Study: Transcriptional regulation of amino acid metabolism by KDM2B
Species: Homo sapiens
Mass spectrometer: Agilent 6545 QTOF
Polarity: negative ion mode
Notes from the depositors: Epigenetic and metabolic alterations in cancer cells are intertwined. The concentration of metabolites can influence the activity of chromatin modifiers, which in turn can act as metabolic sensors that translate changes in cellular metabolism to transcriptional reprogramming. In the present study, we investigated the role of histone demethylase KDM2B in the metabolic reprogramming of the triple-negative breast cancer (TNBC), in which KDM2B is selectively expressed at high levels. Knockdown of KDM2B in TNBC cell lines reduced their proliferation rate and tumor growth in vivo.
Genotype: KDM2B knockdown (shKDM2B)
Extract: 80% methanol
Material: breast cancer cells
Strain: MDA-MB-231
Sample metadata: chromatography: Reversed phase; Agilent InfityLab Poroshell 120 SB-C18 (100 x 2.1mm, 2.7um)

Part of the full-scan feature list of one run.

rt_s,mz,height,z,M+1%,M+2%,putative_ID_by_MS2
106,167.0199,3.1e6,1,6,-,C5H4N4O3 [M-H]-
106,289.0372,5.0e5,-,-,-,
106,191.0191,7.0e7,1,7,1,
106,248.9785,2.0e6,1,8,31,
106,111.0074,2.0e6,-,-,-,
106,405.0296,1.8e6,1,15,3,
106,217.0156,9.9e5,-,-,-,
106,310.9787,5.4e5,1,8,-,
106,427.0101,5.1e5,1,15,-,
106,213.0012,4.1e5,-,-,-,
107,259.0067,1.1e6,1,8,-,C7H8NaO9-
107,270.9604,6.5e5,1,8,34,
108,527.9710,6.2e5,-,-,-,
109,92.9265,8.2e5,-,-,-,
110,94.9235,5.9e5,-,-,-,
110,154.9270,4.5e5,-,-,-,
111,168.0658,3.7e6,1,9,-,
111,204.0426,4.5e5,-,-,-,C8H11ClNO3-
111,102.9553,7.7e5,-,-,-,
111,490.1110,6.8e5,1,20,-,
112,468.1296,5.7e6,1,18,3,
113,290.0886,2.3e6,1,12,2,
114,310.0536,4.9e5,-,-,-,
115,185.9929,2.9e6,-,-,-,
115,196.0221,2.5e6,-,-,-,
115,187.9900,9.4e5,-,-,-,
115,288.8767,6.4e5,1,7,106,
116,164.0111,2.2e6,-,-,-,
116,166.0080,7.9e5,1,7,-,
116,128.0341,2.3e8,1,6,1,
116,257.0783,2.0e7,1,11,1,C10H13N2O6-
116,279.0597,1.1e7,1,10,1,
116,226.0115,2.2e6,1,6,-,C5H9NO7P-
116,430.0839,9.7e5,1,18,-,
116,247.9940,8.8e5,-,-,-,C5H8NNaO7P-
116,232.0267,7.6e5,-,-,-,
116,174.0396,6.3e5,-,-,-,
116,295.0340,4.1e5,1,8,-,
116,175.0408,3.7e5,-,-,-,
117,481.9777,3.8e5,-,-,-,
118,173.0082,3.4e6,-,-,-,
118,101.0038,4.1e5,-,-,-,
119,422.0882,2.2e6,1,16,-,
119,197.8070,1.5e6,1,2,47,
119,195.8101,1.2e6,1,3,-,
119,521.9842,5.1e5,1,13,-,
120,160.0606,1.9e6,-,-,-,
121,258.1824,5.5e5,1,11,-,
122,217.1188,2.2e6,1,10,-,
123,148.9513,7.3e5,-,-,-,
123,633.1264,2.9e6,1,24,10,
124,188.0555,2.9e7,1,8,1,
124,611.1458,2.8e7,1,27,10,
124,306.0765,1.5e6,1,11,4,
124,144.0654,4.7e5,-,-,-,
124,377.1204,4.0e5,-,-,-,C14H21N2O10-
125,115.0023,4.5e6,1,4,-,
125,256.0434,3.7e5,1,10,-,
125,208.0281,1.3e6,1,7,14,C6H10NO5S-
126,318.0770,8.1e5,-,-,-,C11H16N3O6S-
127,151.0250,2.5e6,1,5,-,
127,432.1256,5.0e5,1,15,-,
127,299.0375,3.7e5,-,-,-,
127,180.0657,1.8e7,1,9,-,
127,289.0682,5.1e6,1,11,2,
127,279.0392,4.7e6,1,10,34,
127,243.0624,4.7e6,1,9,-,
127,383.1234,2.2e6,1,20,3,C18H20N2NaO6-
127,248.0542,1.4e6,1,12,2,C10H11NNaO5-
127,361.1407,1.3e6,1,18,-,C18H21N2O6-
127,424.1374,9.1e5,1,19,-,
127,196.0607,5.0e5,1,11,-,C9H10NO4-
127,216.0426,4.1e5,-,-,-,
127,226.0719,3.8e5,1,12,-,C10H12NO5-
127,319.0788,3.7e5,-,-,-,
128,238.0248,7.0e5,1,10,29,
129,320.0623,8.0e6,1,12,2,C11H14NO10-
129,302.0520,8.2e5,1,12,-,C11H12NO9-
129,342.0445,8.6e5,1,10,-,C11H13NNaO10-
130,117.0179,1.8e7,1,4,1,
130,260.0238,7.3e5,-,-,-,
131,294.0590,6.8e5,1,9,8,C9H16N3O4S2-
131,174.9771,4.4e5,-,-,-,
131,99.0074,3.9e5,-,-,-,
131,185.0060,3.8e5,-,-,-,
133,148.0062,5.3e5,-,-,-,
134,246.0175,4.7e5,-,-,-,
134,303.0840,5.9e5,1,11,-,
135,195.8101,1.9e6,1,3,-,
136,197.8076,2.3e6,-,-,-,
136,199.8043,1.1e6,-,-,-,
136,190.9278,7.8e5,1,3,6,
139,320.0922,4.2e6,1,12,4,
139,773.1973,4.0e5,1,34,15,
141,130.0497,4.3e6,1,5,-,
141,88.0390,4.3e5,-,-,-,
141,276.0178,7.5e5,1,8,6,
141,160.8410,3.9e5,1,4,106,
143,245.1142,3.9e5,1,13,-,
145,383.1146,2.7e6,1,14,4,
145,419.0918,4.3e5,1,16,37,C14H20N6O5S [M+Cl]-
146,190.9278,8.0e5,1,2,-,
147,197.8074,1.8e6,-,-,-,
147,195.8102,1.6e6,1,2,-,
147,199.8044,9.2e5,-,-,-,
150,276.0175,8.5e5,1,9,-,C9H10NO7S-
150,175.0408,4.1e5,-,-,-,
151,130.0862,2.8e6,1,7,-,
151,159.0097,4.7e5,-,-,-,
151,231.1350,4.4e5,1,12,-,
151,218.0663,7.3e5,-,-,-,C8H12NO6-
154,196.0722,4.1e5,1,9,-,
155,190.0711,4.4e5,-,-,-,
157,161.0446,8.3e5,1,6,-,
160,197.8075,2.1e6,-,-,-,
160,195.8102,1.8e6,-,-,-,
160,199.8044,1.1e6,-,-,-,
160,146.9376,3.7e5,-,-,-,
165,378.0983,4.2e6,1,14,4,
170,190.9278,8.9e5,-,-,-,
170,103.0386,7.7e5,-,-,-,
171,292.1405,9.7e5,1,12,2,
174,320.0922,7.7e5,1,12,-,
174,144.0654,3.9e5,-,-,-,
175,162.0222,7.3e5,-,-,-,
177,267.0742,2.1e7,1,12,1,
177,303.0505,2.4e6,1,10,30,
177,535.1550,9.6e5,1,24,4,C20H23N8O10-
177,312.0950,7.8e5,-,-,-,
177,335.0612,4.8e5,1,13,2,
179,282.0843,1.5e6,1,11,1,
180,259.1303,5.1e5,1,13,-,
183,192.0330,1.4e6,1,6,-,
188,201.1238,1.1e6,1,10,-,
201,131.0337,1.1e6,1,6,-,
202,348.0876,7.0e5,1,13,4,
208,115.0388,3.2e6,1,6,-,
214,147.9673,4.2e5,-,-,-,
221,192.0330,9.3e5,-,-,-,
224,174.9552,4.5e5,-,-,-,
224,235.9261,3.7e5,-,-,-,
228,177.0204,9.0e5,-,-,-,
228,117.0544,3.9e5,-,-,-,
229,101.0038,5.4e5,-,-,-,
229,310.0019,3.9e5,-,-,-,
230,164.0709,1.1e7,1,10,-,
230,232.0586,5.2e5,-,-,-,
230,145.0302,5.0e5,-,-,-,
230,218.0305,4.7e5,-,-,-,
230,219.0270,4.1e5,1,12,13,
230,429.0765,3.7e5,1,20,24,
235,265.0836,5.0e5,1,14,-,C12H14N2O5 [M-H]-
239,199.8044,7.6e5,-,-,-,
243,131.0337,6.5e5,1,5,-,
243,287.0884,5.5e5,1,12,-,
244,217.1188,1.1e6,-,-,-,
246,244.1299,1.1e6,1,10,-,C10H18N3O4-
248,326.1252,7.5e5,1,17,3,
249,279.1349,4.6e5,1,15,-,
253,258.1460,4.4e5,1,13,-,
259,201.1239,3.6e6,1,10,-,
260,235.1085,8.3e5,1,12,-,
263,187.1081,5.0e5,1,9,-,
265,231.1350,9.8e5,1,12,-,
266,190.9278,1.6e6,-,-,-,
266,146.9376,6.8e5,-,-,-,
270,197.8075,1.7e6,-,-,-,
270,195.8102,1.3e6,1,3,-,
271,259.1299,2.7e6,1,12,-,
271,218.1030,4.6e7,1,10,1,C9H17NO5 [M-H]-
271,91.0022,6.1e6,1,3,1,
271,437.2142,3.7e6,1,19,3,C18H33N2O10-
271,254.0798,2.6e6,1,10,30,
271,378.9453,7.8e5,1,15,96,
271,286.0910,5.6e5,1,10,-,
271,332.0970,3.9e5,1,13,-,C11H17F3NO7-
274,245.1143,1.2e6,1,12,-,
275,195.0309,9.0e5,-,-,-,
292,251.1039,8.3e5,1,13,-,
294,278.1147,4.5e5,1,15,-,C13H16N3O4-
298,117.0544,4.2e5,-,-,-,C5H9O3-
302,203.0822,1.3e7,1,12,-,
302,407.1728,2.0e6,1,24,3,
302,145.0496,8.9e5,-,-,-,
302,249.0881,6.8e5,1,13,-,
302,271.0700,5.1e5,1,14,-,
302,239.0591,4.6e5,1,14,34,
305,197.8075,8.4e5,-,-,-,
305,199.8043,4.2e5,-,-,-,
307,195.8101,7.1e5,-,-,-,
310,235.1085,9.0e5,1,13,3,C12H15N2O3-
312,181.0500,1.6e6,1,10,-,
316,265.1195,8.7e5,1,14,1,C13H18N2O4 [M-H]-
322,279.0985,5.5e5,1,14,-,Asp-Phe; C13H16N2O5 [M-H]-
322,190.0537,1.8e6,1,7,5,
322,293.1150,1.7e6,1,15,2,
331,375.1708,6.8e5,1,16,4,C15H27N4O5S-
335,176.0379,2.5e6,-,-,-,
336,229.1555,1.7e6,1,12,-,
337,342.0881,2.1e6,1,12,4,C12H16N5O5S-
337,332.0595,3.7e5,1,12,38,
348,129.0546,2.1e7,1,7,1,
352,333.0921,7.2e5,1,17,5,
355,259.1303,5.1e5,-,-,-,C11H19N2O5-
361,178.0500,2.4e6,1,10,-,
366,235.9261,6.2e5,-,-,-,
367,146.9376,7.0e5,-,-,-,
370,190.9278,1.7e6,-,-,-,
371,165.0181,4.3e5,1,10,-,
374,129.0546,2.2e7,1,7,1,
374,651.2931,4.1e5,2,63,-,
377,160.8412,4.2e5,-,-,-,
379,440.1334,3.2e6,1,19,2,folic acid; C19H19N7O6 [M-H]-
379,219.5622,7.1e5,1,2,-,
381,407.1935,4.7e5,1,21,3,C19H27N4O6-
384,263.1407,1.3e6,1,16,1,
384,268.0963,5.0e5,1,9,31,
385,232.1189,2.1e6,1,10,-,C10H18NO5-
385,278.1246,1.1e6,1,11,-,C11H20NO7-
389,121.0282,6.9e5,1,7,-,
390,162.8380,3.8e5,-,-,-,
401,192.0658,3.7e6,1,11,-,
404,187.0062,6.9e5,-,-,-,
405,243.1712,8.1e5,1,13,-,
407,159.0654,4.7e5,1,7,-,
409,327.1355,1.6e6,1,20,2,
417,455.0978,6.8e5,1,18,3,flavin mononucleotide; C17H21N4O9P [M-H]-
429,165.0181,6.5e5,1,9,-,
429,243.1712,2.6e6,1,13,-,
436,168.9884,1.3e6,1,4,-,
436,212.9789,1.1e6,1,5,-,C4HF7O2 [M-H]-
436,96.9588,5.3e5,-,-,-,
456,96.9683,5.1e5,-,-,-,
460,96.9587,5.0e5,-,-,-,
462,392.1827,4.9e5,1,23,3,C19H26N3O6-
467,333.0922,1.1e7,1,18,4,
467,289.1025,8.4e6,1,17,4,
467,369.0688,9.6e5,1,18,35,
467,667.1902,5.2e5,1,37,10,
472,405.2520,2.2e6,1,23,3,
475,277.1559,2.7e6,1,15,1,
479,96.9588,5.2e5,-,-,-,
482,392.1661,7.7e5,1,20,4,
483,209.0450,1.4e6,1,11,-,
483,277.1559,5.2e5,1,18,1,
489,219.0305,1.9e6,-,-,-,
492,138.0187,4.1e5,1,6,-,
505,682.7737,5.9e5,2,74,-,
508,173.0810,1.1e6,-,-,-,Suberic acid; C8H14O4 [M-H]-
508,202.1078,7.9e5,-,-,-,
514,357.2151,5.7e5,1,19,-,C16H29N4O5-
520,127.0752,5.1e5,-,-,-,
520,171.0653,4.4e6,1,9,-,C8H11O4-
524,759.1819,4.5e5,1,39,18,
524,236.0929,4.4e5,-,-,-,
524,371.2302,9.0e5,1,18,-,
529,333.0922,1.0e6,1,17,-,
538,160.8412,4.7e5,-,-,-,
538,162.8380,4.7e5,-,-,-,
546,379.0974,3.8e5,1,17,-,C17H19N2O6S-
549,96.9588,4.8e5,-,-,-,
551,442.2671,5.6e5,1,20,4,
554,144.0654,5.2e5,-,-,-,
555,379.0975,2.0e6,1,18,-,C17H19N2O6S-
556,759.1821,7.4e5,1,38,18,
560,640.1769,3.7e5,1,29,11,
571,343.0894,3.9e5,1,16,33,
574,307.1127,1.4e7,1,16,4,
575,351.1024,3.7e6,1,17,-,
575,229.1342,6.5e5,1,15,-,
575,379.0974,7.1e5,1,18,-,C17H19N2O6S-
591,333.0921,8.2e5,1,16,-,
593,553.2742,6.4e5,1,25,5,
597,187.0968,4.0e6,1,10,-,
597,96.9587,4.6e5,-,-,-,
601,353.0495,3.1e7,1,21,4,
601,421.0375,5.0e5,1,23,8,
601,308.9986,4.7e5,1,9,-,
610,454.1120,1.5e7,1,22,8,
614,194.0452,4.0e5,-,-,-,
616,96.9682,4.6e5,-,-,-,
625,96.9588,4.6e5,-,-,-,
627,454.1118,7.2e5,1,21,8,
628,298.9431,2.0e6,1,4,-,
640,96.9588,4.4e5,-,-,-,
644,96.9682,4.5e5,-,-,-,
646,214.1447,5.4e5,1,13,-,
647,454.1119,9.2e5,1,20,8,
650,365.1178,5.4e5,1,18,-,
651,264.9916,7.3e5,1,5,-,
655,296.9977,4.2e5,1,7,15,
657,454.1120,2.6e7,1,22,7,
657,333.0922,1.4e6,1,17,-,
657,476.0931,5.5e5,1,20,7,
657,192.0481,4.3e5,-,-,-,
664,201.1127,6.5e5,1,11,-,
665,365.1178,1.1e6,1,18,-,
674,201.1127,1.7e6,1,9,-,
683,365.1178,6.7e5,1,15,-,
683,341.0043,4.9e5,1,8,-,
684,723.4292,1.0e6,1,38,11,
684,373.0108,4.8e5,-,-,-,
695,96.9682,4.1e5,-,-,-,
707,291.0072,4.9e5,-,-,-,
714,228.1602,3.4e6,1,12,1,
714,296.9977,3.8e5,1,9,-,
721,256.9854,6.5e5,1,7,-,
721,259.0008,4.3e5,-,-,-,
724,96.9683,4.0e5,-,-,-,
731,173.1173,5.0e5,-,-,-,
741,405.0168,3.7e5,-,-,-,
741,215.1283,1.5e6,-,-,-,
748,514.2852,9.2e5,1,29,3,
752,357.0616,6.2e5,1,19,-,
752,314.9885,7.1e5,1,7,-,
754,251.1288,5.2e5,1,16,-,C14H19O4-
755,193.0864,1.3e6,1,11,-,
756,274.9765,3.8e5,-,-,-,
760,251.0926,1.1e6,1,14,-,
760,207.1020,8.5e5,1,12,-,
762,881.5260,9.2e5,1,46,15,
765,253.1449,5.1e5,1,15,-,
773,278.1532,8.5e5,1,13,31,
774,242.1762,3.5e7,1,14,1,
774,310.1637,6.8e5,1,13,-,
775,391.0012,3.9e5,-,-,-,
780,881.5260,1.6e6,1,47,14,
791,410.2225,2.1e6,1,23,30,
791,420.2517,2.9e7,1,25,4,
791,374.2456,5.1e6,1,23,3,
799,229.1441,2.0e6,1,13,-,
819,309.1713,9.4e5,1,17,2,
821,293.1757,8.7e5,1,18,-,
825,256.1921,3.9e5,1,14,-,
827,375.0528,3.4e6,1,14,6,
827,329.0470,8.8e5,1,17,14,
829,315.1819,7.5e5,1,21,-,C16H27O6-
829,293.1757,7.5e5,1,17,-,
831,224.0925,4.5e5,1,13,-,
838,194.0817,7.7e5,-,-,-,
849,243.1604,2.6e6,1,14,-,
849,514.2852,6.8e5,1,34,-,
853,405.0993,6.9e5,1,25,-,
857,285.1261,6.4e5,1,16,-,
870,270.2074,7.4e5,1,14,-,
875,349.0723,7.3e6,1,21,3,
875,395.0770,1.2e6,1,22,-,
881,327.1642,3.8e5,1,19,-,
883,179.0093,4.0e5,1,8,-,
892,257.1760,6.1e5,1,17,-,
897,347.0934,5.7e5,1,24,-,
897,387.2877,6.1e5,1,25,-,
897,365.0667,3.7e5,1,24,-,
907,277.1812,5.3e5,1,18,-,
912,425.1044,1.6e7,1,28,4,
915,277.0499,6.0e5,-,-,-,
917,323.1983,2.2e6,1,19,2,
917,234.1863,9.9e5,1,14,-,
917,277.1921,8.6e6,1,17,1,
917,313.1697,7.4e5,1,19,36,
918,275.1656,8.7e5,1,20,-,
929,221.1547,1.1e6,1,14,-,
929,271.1917,6.0e5,1,16,-,
932,423.1244,6.0e5,1,32,-,
941,305.1871,2.3e6,1,20,2,
941,501.1357,6.8e5,1,34,6,
941,351.1928,6.6e5,1,19,4,
957,250.1452,4.3e5,-,-,-,
962,265.1481,1.2e7,1,13,4,
962,285.2070,5.1e5,1,14,-,
969,271.2281,6.4e5,1,19,-,
972,276.1607,4.6e5,1,19,-,
979,297.1531,1.9e6,1,17,4,
984,243.1964,4.3e5,1,18,-,
994,309.1739,1.1e6,1,14,-,
1004,279.1636,5.4e5,1,15,5,
1005,377.2003,5.4e5,1,20,3,
1011,353.2005,5.6e5,1,16,5,
1014,257.2122,5.2e5,1,16,-,C15H29O3-
1018,311.1687,3.9e6,1,19,-,
1021,269.2127,6.6e5,1,17,-,
1021,299.2595,4.4e5,1,19,-,
1042,271.2277,2.2e6,1,18,2,C16H31O3-
1043,473.2827,4.4e5,1,32,-,
1044,293.1793,2.6e6,1,14,4,
1052,540.3323,8.6e5,1,33,6,
1052,566.3457,4.2e5,1,32,6,C27H53NO9P-
1059,325.1848,3.2e6,1,18,4,
1059,271.2277,1.3e6,1,17,2,
1068,285.2437,4.5e5,1,18,-,C17H33O3-
1074,297.2431,4.6e5,1,18,-,
1080,535.3868,1.5e6,-,-,-,
1082,457.3718,1.1e6,-,-,-,
1082,536.3892,5.3e5,-,-,-,
1084,549.4009,5.5e5,1,39,10,
1087,307.1950,4.3e5,1,17,5,
1093,299.2595,1.8e6,1,19,2,
1096,283.2641,3.7e5,1,19,-,
1098,339.2003,1.0e6,1,20,5,
1117,290.0698,5.3e5,-,-,-,
